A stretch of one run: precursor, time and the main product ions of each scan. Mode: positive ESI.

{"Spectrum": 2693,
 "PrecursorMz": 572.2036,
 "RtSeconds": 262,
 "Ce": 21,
 "moz": [66.9256, 75.0260, 133.0862, 175.0610, 184.0735, 519.6987],
 "i": [271, 298, 307, 257, 999, 263]}

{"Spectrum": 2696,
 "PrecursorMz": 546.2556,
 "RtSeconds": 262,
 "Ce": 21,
 "moz": [131.9616, 167.9796, 170.1903, 184.0733, 207.9981, 236.1911, 245.9489, 300.6993, 325.0478, 338.0893, 472.0166, 485.2043, 503.2159, 546.2556],
 "i": [31, 53, 30, 504, 31, 30, 29, 29, 33, 32, 30, 62, 54, 999]}

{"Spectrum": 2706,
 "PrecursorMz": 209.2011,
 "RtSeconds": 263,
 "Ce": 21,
 "moz": [95.0853, 137.9070, 148.8774, 149.0234, 160.9365, 209.2011],
 "i": [12, 11, 11, 17, 12, 999]}

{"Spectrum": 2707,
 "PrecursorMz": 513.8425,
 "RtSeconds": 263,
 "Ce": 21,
 "moz": [184.0732, 247.3062, 248.1798, 443.1560],
 "i": [999, 136, 134, 139]}

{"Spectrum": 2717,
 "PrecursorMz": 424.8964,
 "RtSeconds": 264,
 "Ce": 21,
 "moz": [53.0700, 69.0147, 94.8609, 107.9970, 158.9641, 183.1664, 196.1804, 227.8629, 230.1638, 424.8967],
 "i": [215, 195, 212, 221, 999, 212, 212, 216, 225, 630]}

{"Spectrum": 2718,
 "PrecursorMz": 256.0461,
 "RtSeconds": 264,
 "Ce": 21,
 "moz": [88.0757, 194.0093, 203.0853, 256.0458],
 "i": [380, 605, 324, 999]}

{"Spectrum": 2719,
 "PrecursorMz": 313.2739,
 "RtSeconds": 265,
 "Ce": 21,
 "moz": [91.0542, 220.1951, 254.1214, 278.7887, 281.0515, 297.0453, 299.0617, 313.2737],
 "i": [150, 76, 74, 78, 516, 98, 963, 999]}

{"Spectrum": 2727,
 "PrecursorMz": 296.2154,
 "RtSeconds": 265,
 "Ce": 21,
 "moz": [125.1073, 136.1730, 137.8176, 156.0375, 203.0855, 207.1856, 281.0507, 283.0302, 296.2152],
 "i": [263, 29, 28, 30, 134, 450, 259, 30, 999]}

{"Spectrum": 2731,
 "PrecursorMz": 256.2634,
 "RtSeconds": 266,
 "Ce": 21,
 "moz": [194.0090, 256.2633],
 "i": [10, 999]}

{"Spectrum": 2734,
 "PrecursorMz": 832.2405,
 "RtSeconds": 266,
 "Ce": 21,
 "moz": [149.0451, 167.0223, 221.0850, 240.1729, 262.7323, 281.0499, 299.0618, 355.0700, 415.0360, 832.2405],
 "i": [73, 68, 75, 65, 76, 98, 237, 601, 95, 999]}

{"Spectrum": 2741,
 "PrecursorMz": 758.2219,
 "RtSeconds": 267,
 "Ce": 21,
 "moz": [149.0449, 221.0846, 225.0427, 239.0950, 281.0515, 299.0621, 341.0175, 344.9762, 355.0695, 359.0279, 415.0364, 429.0888, 503.1075, 758.2217],
 "i": [68, 67, 50, 56, 124, 304, 53, 56, 133, 175, 139, 144, 106, 999]}

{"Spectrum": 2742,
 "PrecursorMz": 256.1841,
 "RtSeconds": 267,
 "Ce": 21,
 "moz": [88.0756, 194.0093, 256.1844],
 "i": [61, 129, 999]}

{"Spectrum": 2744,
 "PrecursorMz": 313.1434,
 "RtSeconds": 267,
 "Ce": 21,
 "moz": [50.9643, 51.0563, 91.0542, 155.8565, 187.7854, 281.0510, 297.0454, 299.0616],
 "i": [55, 57, 82, 60, 61, 377, 117, 999]}

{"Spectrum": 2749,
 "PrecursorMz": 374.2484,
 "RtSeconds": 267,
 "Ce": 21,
 "moz": [52.7563, 53.5605, 57.5328, 60.4243, 64.2807, 71.8275, 75.6730, 84.7353, 86.1379, 95.2323, 100.7360, 102.3043, 114.0659, 203.0852],
 "i": [158, 160, 159, 191, 161, 199, 178, 163, 171, 207, 161, 159, 165, 999]}

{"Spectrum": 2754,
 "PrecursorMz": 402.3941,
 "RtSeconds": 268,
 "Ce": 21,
 "moz": [84.8804, 220.9694, 240.8683, 283.2632, 287.2910, 402.3933],
 "i": [39, 35, 43, 96, 42, 999]}

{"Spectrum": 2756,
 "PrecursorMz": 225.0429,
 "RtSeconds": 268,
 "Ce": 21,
 "moz": [85.9282, 100.1120, 102.1277, 200.0009, 225.0424],
 "i": [150, 999, 531, 159, 356]}

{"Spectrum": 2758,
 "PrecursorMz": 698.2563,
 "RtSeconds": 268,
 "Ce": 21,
 "moz": [121.1178, 221.0845, 239.0952, 295.1038, 369.1212, 624.7513, 698.2559],
 "i": [295, 531, 387, 445, 318, 349, 999]}

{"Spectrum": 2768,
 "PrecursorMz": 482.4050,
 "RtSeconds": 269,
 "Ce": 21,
 "moz": [80.9480, 104.1068, 133.0864, 168.1131, 174.8461, 184.0732, 283.1750, 310.3101, 377.9305, 465.3774, 482.4053],
 "i": [402, 340, 444, 339, 324, 611, 532, 355, 352, 450, 999]}

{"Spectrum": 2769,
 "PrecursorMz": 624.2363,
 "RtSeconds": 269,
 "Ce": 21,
 "moz": [67.9714, 94.9537, 109.9465, 129.9410, 164.0736, 221.0849, 239.0943, 295.1032, 298.0623, 334.0905, 484.5089, 545.4850, 624.2354],
 "i": [346, 374, 319, 368, 368, 495, 400, 776, 349, 394, 356, 376, 999]}

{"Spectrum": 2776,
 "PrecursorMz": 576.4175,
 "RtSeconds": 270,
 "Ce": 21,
 "moz": [92.0107, 102.1277, 109.9568, 149.9686, 203.0853, 281.2492, 327.0650, 363.9276, 506.8211, 518.3167, 576.4135],
 "i": [100, 999, 122, 116, 663, 119, 109, 113, 129, 165, 333]}

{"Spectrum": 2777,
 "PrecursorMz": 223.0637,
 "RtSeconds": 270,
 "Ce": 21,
 "moz": [61.9144, 66.0820, 76.0456, 135.1168, 147.0530, 149.0233, 197.7973, 207.0333, 223.0637],
 "i": [33, 28, 35, 34, 39, 68, 38, 56, 999]}

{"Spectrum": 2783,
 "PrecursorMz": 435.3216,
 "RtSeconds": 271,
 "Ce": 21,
 "moz": [175.0973, 203.0851, 277.7235, 378.3591],
 "i": [176, 999, 164, 188]}

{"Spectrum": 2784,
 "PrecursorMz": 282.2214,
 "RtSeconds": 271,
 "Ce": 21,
 "moz": [67.9129, 101.9690, 158.0048, 168.9403, 174.9198, 282.2219],
 "i": [51, 53, 58, 53, 57, 999]}

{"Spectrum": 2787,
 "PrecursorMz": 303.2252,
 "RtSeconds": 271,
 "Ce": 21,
 "moz": [57.0082, 102.1277, 232.1341, 247.9418],
 "i": [532, 999, 419, 421]}

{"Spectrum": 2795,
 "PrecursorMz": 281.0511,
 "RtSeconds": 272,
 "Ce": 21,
 "moz": [56.9566, 89.0789, 154.1213, 158.8281, 166.1138, 211.2014, 281.0508],
 "i": [39, 37, 32, 34, 36, 34, 999]}

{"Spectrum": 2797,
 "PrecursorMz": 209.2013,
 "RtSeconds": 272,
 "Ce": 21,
 "moz": [57.9339, 62.9715, 70.9214, 77.9660, 82.0813, 87.9199, 135.1171, 149.0236, 209.2011],
 "i": [8, 9, 8, 9, 11, 8, 10, 37, 999]}

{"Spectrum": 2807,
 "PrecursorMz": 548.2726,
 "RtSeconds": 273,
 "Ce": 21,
 "moz": [74.0965, 131.9170, 167.9797, 184.0733, 185.0772, 207.7643, 207.8403, 222.0739, 302.9702, 328.9704, 487.2191, 505.2287, 511.5562, 548.2718],
 "i": [80, 22, 37, 82, 26, 23, 25, 23, 25, 23, 43, 49, 28, 999]}

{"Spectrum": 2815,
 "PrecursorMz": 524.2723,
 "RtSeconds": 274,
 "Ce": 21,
 "moz": [167.9798, 184.0732, 185.0769, 185.9904, 186.0775, 203.0859, 339.2892, 463.2209, 481.2310, 524.2719],
 "i": [46, 597, 210, 24, 135, 84, 59, 40, 56, 999]}

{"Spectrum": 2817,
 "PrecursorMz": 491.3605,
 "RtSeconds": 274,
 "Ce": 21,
 "moz": [74.9076, 102.1276, 184.0733, 491.3606],
 "i": [42, 220, 999, 570]}

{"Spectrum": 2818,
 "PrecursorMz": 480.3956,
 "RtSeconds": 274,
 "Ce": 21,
 "moz": [339.2894, 340.2923],
 "i": [999, 46]}

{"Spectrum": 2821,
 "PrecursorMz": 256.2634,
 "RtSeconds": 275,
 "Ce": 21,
 "moz": [194.0092, 256.2633],
 "i": [12, 999]}

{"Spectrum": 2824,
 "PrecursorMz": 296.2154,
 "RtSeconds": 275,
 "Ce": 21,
 "moz": [52.0713, 86.8649, 103.8490, 125.1073, 134.8324, 148.9186, 162.8354, 203.0858, 207.1856, 232.9249, 281.0509, 283.0310, 296.2155],
 "i": [25, 21, 21, 252, 20, 22, 23, 161, 436, 26, 199, 27, 999]}

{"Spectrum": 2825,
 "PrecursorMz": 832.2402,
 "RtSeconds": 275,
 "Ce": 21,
 "moz": [115.1221, 149.0450, 214.8912, 221.0843, 239.0945, 271.7053, 281.0515, 299.0617, 322.8447, 355.0700, 429.0888, 558.8445, 571.7278, 832.2405],
 "i": [60, 84, 67, 102, 66, 73, 113, 196, 65, 639, 86, 60, 57, 999]}

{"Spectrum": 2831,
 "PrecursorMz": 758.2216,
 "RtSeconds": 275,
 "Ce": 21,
 "moz": [149.0451, 167.0554, 184.0732, 203.0853, 221.0843, 239.0943, 281.0514, 299.0617, 355.0698, 359.0282, 415.0361, 429.0895, 503.1064, 758.2214],
 "i": [59, 39, 61, 135, 47, 43, 64, 280, 87, 146, 108, 115, 112, 999]}

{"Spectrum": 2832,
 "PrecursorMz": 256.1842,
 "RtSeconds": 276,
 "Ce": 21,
 "moz": [88.0755, 194.0093, 256.1843],
 "i": [71, 117, 999]}

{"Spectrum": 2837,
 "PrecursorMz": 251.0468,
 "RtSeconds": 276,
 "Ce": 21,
 "moz": [54.9442, 98.9847, 169.0518, 251.0467],
 "i": [37, 37, 38, 999]}

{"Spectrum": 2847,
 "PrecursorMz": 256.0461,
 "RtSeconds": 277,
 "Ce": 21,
 "moz": [88.0756, 194.0090, 256.0458],
 "i": [348, 623, 999]}

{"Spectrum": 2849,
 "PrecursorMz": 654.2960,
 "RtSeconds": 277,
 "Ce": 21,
 "moz": [104.1069, 244.1564, 281.2983, 459.2477, 518.3214, 554.8901, 593.1761, 620.4435, 646.9819, 654.2940],
 "i": [233, 121, 140, 344, 999, 147, 186, 151, 142, 536]}

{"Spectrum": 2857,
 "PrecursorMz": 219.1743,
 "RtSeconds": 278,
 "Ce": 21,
 "moz": [177.0910, 219.1743],
 "i": [29, 999]}

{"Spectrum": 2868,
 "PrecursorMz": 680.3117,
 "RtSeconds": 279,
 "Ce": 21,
 "moz": [113.9814, 146.9820, 170.0594, 195.8308, 340.0722, 473.1850, 485.2640, 544.3365, 680.3093],
 "i": [118, 163, 107, 96, 117, 115, 411, 999, 520]}

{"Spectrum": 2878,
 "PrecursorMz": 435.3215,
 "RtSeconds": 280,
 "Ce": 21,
 "moz": [58.9924, 59.9267, 105.1195, 107.0441, 292.8656, 296.2943],
 "i": [856, 835, 908, 999, 902, 790]}

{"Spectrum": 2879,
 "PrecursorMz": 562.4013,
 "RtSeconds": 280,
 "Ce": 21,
 "moz": [71.0232, 88.1121, 151.1030, 344.3713, 562.4042],
 "i": [77, 999, 72, 78, 202]}

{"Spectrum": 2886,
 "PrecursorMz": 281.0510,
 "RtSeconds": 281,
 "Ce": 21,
 "moz": [72.0245, 122.9323, 159.0961, 191.8698, 261.9589, 281.0508],
 "i": [38, 39, 41, 37, 38, 999]}

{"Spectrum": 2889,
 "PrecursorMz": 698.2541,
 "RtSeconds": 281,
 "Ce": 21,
 "moz": [121.1356, 149.0446, 203.0852, 221.0845, 225.0439, 239.0948, 271.1030, 295.1043, 299.0623, 356.2082, 369.1226, 469.0782, 591.1496, 698.2567],
 "i": [137, 159, 609, 316, 194, 156, 131, 317, 200, 154, 198, 140, 160, 999]}

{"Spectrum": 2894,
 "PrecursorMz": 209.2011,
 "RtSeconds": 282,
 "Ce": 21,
 "moz": [50.0031, 51.0218, 135.0811, 149.0236, 209.2011],
 "i": [7, 7, 7, 38, 999]}

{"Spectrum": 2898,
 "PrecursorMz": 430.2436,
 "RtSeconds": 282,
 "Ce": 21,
 "moz": [75.0641, 98.9842, 158.9639, 181.9658, 311.2947, 328.2141, 352.1393, 360.0290, 430.2440],
 "i": [212, 207, 923, 208, 999, 217, 196, 264, 877]}

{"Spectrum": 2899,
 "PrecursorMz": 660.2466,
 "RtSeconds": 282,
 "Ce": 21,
 "moz": [95.0252, 176.0144, 238.1875, 300.7692, 323.7533, 324.9424, 328.2581, 332.8705, 398.0791, 463.2160, 524.2725, 575.0177, 660.2509],
 "i": [71, 78, 65, 71, 76, 69, 70, 66, 78, 76, 999, 70, 339]}

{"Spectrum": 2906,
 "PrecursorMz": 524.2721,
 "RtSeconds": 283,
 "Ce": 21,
 "moz": [104.1070, 105.1104, 167.9793, 184.0733, 185.0769, 186.0777, 203.0854, 339.2898, 463.2189, 506.3515, 524.2723],
 "i": [122, 40, 72, 572, 207, 94, 67, 50, 126, 48, 999]}

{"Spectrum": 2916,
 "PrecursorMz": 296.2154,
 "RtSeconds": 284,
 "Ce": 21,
 "moz": [125.1073, 201.1134, 207.1856, 281.0508, 296.2154],
 "i": [237, 24, 473, 188, 999]}

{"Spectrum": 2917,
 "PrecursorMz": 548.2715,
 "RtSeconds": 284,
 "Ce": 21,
 "moz": [74.0964, 100.9109, 184.0733, 341.3033, 360.2655, 368.3050, 461.2632, 472.2298, 487.2198, 548.2691],
 "i": [191, 45, 656, 52, 46, 44, 171, 50, 44, 999]}

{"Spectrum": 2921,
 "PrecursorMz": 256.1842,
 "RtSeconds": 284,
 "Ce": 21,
 "moz": [88.0757, 194.0094, 256.1842],
 "i": [65, 122, 999]}

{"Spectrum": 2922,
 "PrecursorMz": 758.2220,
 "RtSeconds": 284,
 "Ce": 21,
 "moz": [149.0446, 167.0557, 184.0733, 221.0844, 239.0947, 281.0508, 299.0615, 341.0175, 355.0695, 359.0291, 415.0373, 429.0887, 503.1064, 758.2208],
 "i": [91, 38, 36, 35, 61, 156, 287, 80, 102, 113, 135, 140, 124, 999]}

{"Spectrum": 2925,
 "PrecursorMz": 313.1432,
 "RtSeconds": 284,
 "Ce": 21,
 "moz": [91.0543, 257.0296, 281.0515, 297.0469, 299.0615],
 "i": [168, 96, 357, 180, 999]}

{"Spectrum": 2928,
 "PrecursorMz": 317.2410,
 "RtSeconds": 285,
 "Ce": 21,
 "moz": [82.0491, 102.1279, 223.8426, 299.1628],
 "i": [319, 999, 239, 381]}

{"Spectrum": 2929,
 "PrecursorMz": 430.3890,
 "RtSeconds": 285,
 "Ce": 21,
 "moz": [70.0478, 96.0648, 98.9844, 158.8451, 158.9643, 171.0461, 220.1004, 311.2940, 320.6654, 334.0403, 348.3604, 393.2003, 403.2481, 430.3880],
 "i": [50, 57, 68, 63, 338, 56, 55, 461, 59, 59, 53, 66, 63, 999]}

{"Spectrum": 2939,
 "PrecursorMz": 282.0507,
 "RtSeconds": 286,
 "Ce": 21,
 "moz": [203.0849, 282.0514],
 "i": [992, 999]}

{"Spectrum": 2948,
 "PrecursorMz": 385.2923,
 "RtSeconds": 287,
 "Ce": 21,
 "moz": [86.9632, 92.9130, 99.9872, 203.0855, 249.1845, 385.2924],
 "i": [14, 17, 19, 72, 15, 999]}

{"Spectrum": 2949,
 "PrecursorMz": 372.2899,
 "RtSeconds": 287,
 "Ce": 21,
 "moz": [62.0600, 73.0468, 74.0502, 88.9914, 91.0575, 131.0860, 203.0850, 217.9624, 285.0096, 286.0100, 307.0790, 356.0703, 357.0669, 372.2899],
 "i": [277, 307, 58, 56, 115, 56, 259, 53, 133, 303, 53, 872, 262, 999]}

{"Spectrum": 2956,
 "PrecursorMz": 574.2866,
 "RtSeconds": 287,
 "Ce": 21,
 "moz": [102.9565, 105.0698, 131.0001, 167.9793, 180.7912, 184.0734, 261.2145, 319.0209, 366.7820, 404.4696, 418.7084, 513.2354, 574.2877],
 "i": [30, 58, 25, 35, 26, 83, 29, 28, 30, 32, 27, 49, 999]}

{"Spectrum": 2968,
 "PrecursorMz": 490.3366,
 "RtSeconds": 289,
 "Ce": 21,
 "moz": [59.0767, 70.0267, 72.0236, 88.1121, 100.1121, 169.8348, 184.0736, 185.1593, 331.7237, 360.3180, 430.7251, 433.4167, 446.9246],
 "i": [444, 434, 510, 999, 690, 510, 492, 426, 446, 564, 441, 491, 438]}

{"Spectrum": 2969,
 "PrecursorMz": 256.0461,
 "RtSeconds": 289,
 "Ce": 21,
 "moz": [88.0758, 194.0094, 256.0462],
 "i": [423, 681, 999]}

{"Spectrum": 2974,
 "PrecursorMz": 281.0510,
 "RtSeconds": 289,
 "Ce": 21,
 "moz": [66.9972, 74.0360, 90.9769, 155.1240, 281.0510],
 "i": [45, 51, 44, 49, 999]}

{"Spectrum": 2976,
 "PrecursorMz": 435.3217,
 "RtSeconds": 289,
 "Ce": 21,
 "moz": [62.0315, 62.0565, 90.9690, 98.9228, 106.0030, 200.2125, 349.2607, 385.4436, 393.0776, 435.3282],
 "i": [819, 870, 778, 999, 857, 946, 826, 823, 922, 925]}

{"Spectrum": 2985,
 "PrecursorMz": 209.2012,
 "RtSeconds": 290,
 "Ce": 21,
 "moz": [65.9960, 83.8995, 149.0234, 191.1797, 209.2012],
 "i": [6, 7, 35, 10, 999]}

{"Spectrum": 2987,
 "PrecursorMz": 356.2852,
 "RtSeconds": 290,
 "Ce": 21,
 "moz": [66.9176, 73.0469, 89.8696, 90.9765, 158.9641, 220.9348, 356.2853],
 "i": [16, 71, 17, 36, 72, 56, 999]}

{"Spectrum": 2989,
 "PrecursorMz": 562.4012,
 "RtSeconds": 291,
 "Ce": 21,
 "moz": [65.0591, 88.1121, 132.1329, 140.8888, 512.3710, 562.4029],
 "i": [77, 999, 75, 80, 81, 271]}

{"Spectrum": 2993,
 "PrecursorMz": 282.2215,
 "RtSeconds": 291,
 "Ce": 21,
 "moz": [78.1088, 104.8617, 108.0365, 217.8305, 265.9482, 282.2217],
 "i": [32, 32, 31, 31, 36, 999]}

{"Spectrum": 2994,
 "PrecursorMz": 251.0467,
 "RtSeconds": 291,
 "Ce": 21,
 "moz": [62.0632, 88.1255, 98.9843, 124.1595, 251.0468],
 "i": [26, 26, 38, 29, 999]}

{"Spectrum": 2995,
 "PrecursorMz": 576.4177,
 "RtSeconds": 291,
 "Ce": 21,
 "moz": [102.1277, 173.2005, 203.0853, 310.8592, 333.3075, 576.4180],
 "i": [999, 73, 338, 68, 69, 263]}

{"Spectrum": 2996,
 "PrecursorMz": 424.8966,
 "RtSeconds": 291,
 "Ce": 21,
 "moz": [133.0865, 158.9643, 193.0896, 203.0855, 222.2648, 239.1491, 288.9223, 365.1939, 392.3082, 407.3375, 424.8973],
 "i": [172, 671, 148, 999, 149, 249, 188, 305, 147, 201, 519]}

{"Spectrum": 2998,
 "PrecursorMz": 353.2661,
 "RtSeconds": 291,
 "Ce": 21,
 "moz": [80.9479, 91.0577, 92.0524, 99.1184, 103.1254, 137.0748, 151.8210, 158.9638, 353.2660],
 "i": [110, 50, 46, 50, 49, 57, 49, 77, 999]}

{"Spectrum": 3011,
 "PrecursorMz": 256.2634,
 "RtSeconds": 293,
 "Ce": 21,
 "moz": [194.0092, 256.2633],
 "i": [7, 999]}

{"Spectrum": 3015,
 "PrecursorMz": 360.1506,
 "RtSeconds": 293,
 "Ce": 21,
 "moz": [139.1581, 309.7857, 311.0973],
 "i": [640, 628, 999]}

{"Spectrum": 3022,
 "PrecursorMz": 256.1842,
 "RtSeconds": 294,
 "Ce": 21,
 "moz": [194.0092, 256.1842],
 "i": [93, 999]}

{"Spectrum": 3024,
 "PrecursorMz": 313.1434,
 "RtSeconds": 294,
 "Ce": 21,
 "moz": [56.9167, 65.0597, 73.0466, 89.0416, 91.0574, 138.1560, 227.0394, 243.0348, 244.2474, 281.0508, 290.7070, 297.0448, 299.0616],
 "i": [116, 103, 269, 161, 145, 135, 342, 242, 126, 485, 102, 176, 999]}

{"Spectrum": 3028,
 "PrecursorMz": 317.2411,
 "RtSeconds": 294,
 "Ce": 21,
 "moz": [74.9137, 102.1276, 171.9295, 177.1972, 179.8668, 214.0132, 299.1622],
 "i": [192, 999, 222, 197, 233, 206, 236]}

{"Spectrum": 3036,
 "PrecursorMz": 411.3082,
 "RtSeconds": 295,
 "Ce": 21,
 "moz": [68.9347, 116.0330, 203.0850, 381.0870, 411.3079],
 "i": [12, 12, 69, 11, 999]}

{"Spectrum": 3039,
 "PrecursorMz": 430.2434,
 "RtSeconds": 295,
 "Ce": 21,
 "moz": [75.0625, 158.9640, 168.0409, 216.7574, 311.2943, 386.8134, 430.2422],
 "i": [132, 676, 131, 141, 780, 130, 999]}

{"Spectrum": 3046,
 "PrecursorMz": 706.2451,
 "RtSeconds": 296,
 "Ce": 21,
 "moz": [93.8746, 114.0938, 196.8895, 217.2225, 424.9531, 438.9661, 456.9771, 470.9926, 555.0854, 583.1191],
 "i": [307, 391, 346, 398, 999, 747, 650, 427, 562, 739]}

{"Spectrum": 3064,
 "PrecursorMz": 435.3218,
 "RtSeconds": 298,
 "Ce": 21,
 "moz": [100.9586, 188.0404, 199.1020, 217.8325, 278.7536, 293.8901, 420.1696],
 "i": [914, 822, 957, 858, 873, 887, 999]}

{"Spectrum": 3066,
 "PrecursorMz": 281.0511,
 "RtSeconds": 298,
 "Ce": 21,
 "moz": [67.0199, 107.9721, 139.0942, 281.0516],
 "i": [83, 75, 100, 999]}

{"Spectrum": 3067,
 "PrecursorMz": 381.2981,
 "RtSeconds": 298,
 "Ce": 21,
 "moz": [111.4538, 132.6570, 203.0854, 216.6071, 349.2738, 381.2977],
 "i": [11, 10, 53, 11, 10, 999]}

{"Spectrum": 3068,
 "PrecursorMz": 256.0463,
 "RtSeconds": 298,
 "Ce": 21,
 "moz": [194.0092, 256.0456],
 "i": [479, 999]}

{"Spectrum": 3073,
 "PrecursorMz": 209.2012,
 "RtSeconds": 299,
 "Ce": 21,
 "moz": [51.0207, 52.0053, 149.0230, 167.0337, 209.2011],
 "i": [7, 6, 30, 8, 999]}

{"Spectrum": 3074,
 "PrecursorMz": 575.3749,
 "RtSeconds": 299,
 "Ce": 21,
 "moz": [61.9884, 73.0651, 101.1177, 102.1278, 184.0732, 223.1764, 248.0639, 575.3765],
 "i": [18, 24, 19, 52, 62, 21, 21, 999]}

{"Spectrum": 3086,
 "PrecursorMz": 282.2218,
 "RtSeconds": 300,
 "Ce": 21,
 "moz": [51.0724, 86.9224, 94.9502, 203.0851, 282.2216],
 "i": [24, 25, 24, 135, 999]}

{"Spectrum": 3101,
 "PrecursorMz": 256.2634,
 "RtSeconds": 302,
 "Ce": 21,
 "moz": [203.0853, 256.2632],
 "i": [7, 999]}

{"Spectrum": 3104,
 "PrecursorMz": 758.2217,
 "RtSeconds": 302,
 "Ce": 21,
 "moz": [149.0447, 184.0732, 221.0843, 225.0432, 239.0945, 281.0509, 299.0614, 341.0182, 355.0699, 359.0287, 415.0369, 429.0877, 503.1053, 758.2208],
 "i": [65, 41, 62, 50, 46, 136, 255, 34, 124, 165, 129, 111, 111, 999]}

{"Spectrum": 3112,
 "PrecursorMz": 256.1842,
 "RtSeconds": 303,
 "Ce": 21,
 "moz": [88.0758, 194.0092, 256.1846],
 "i": [114, 115, 999]}

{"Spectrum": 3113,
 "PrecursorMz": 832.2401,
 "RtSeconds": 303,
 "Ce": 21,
 "moz": [149.0445, 221.0852, 239.0953, 281.0518, 299.0622, 336.0426, 355.0699, 415.0371, 429.0892, 701.8861, 704.1573, 745.1000, 753.6941, 832.2399],
 "i": [67, 76, 119, 92, 178, 64, 574, 91, 118, 83, 76, 67, 81, 999]}

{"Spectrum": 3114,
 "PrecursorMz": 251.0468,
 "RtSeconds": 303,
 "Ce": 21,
 "moz": [98.9842, 245.9949, 251.0467],
 "i": [26, 20, 999]}

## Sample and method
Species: Homo sapiens; human cytomegalovirus
MS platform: Thermo Orbitrap Exploris 240
Time: 72 hours post infection
Material: cultured primary fibroblast cells
Treatment: HCMV infection with vehicle (water)
Strain: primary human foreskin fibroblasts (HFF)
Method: positive mode, reversed phase C18
Sample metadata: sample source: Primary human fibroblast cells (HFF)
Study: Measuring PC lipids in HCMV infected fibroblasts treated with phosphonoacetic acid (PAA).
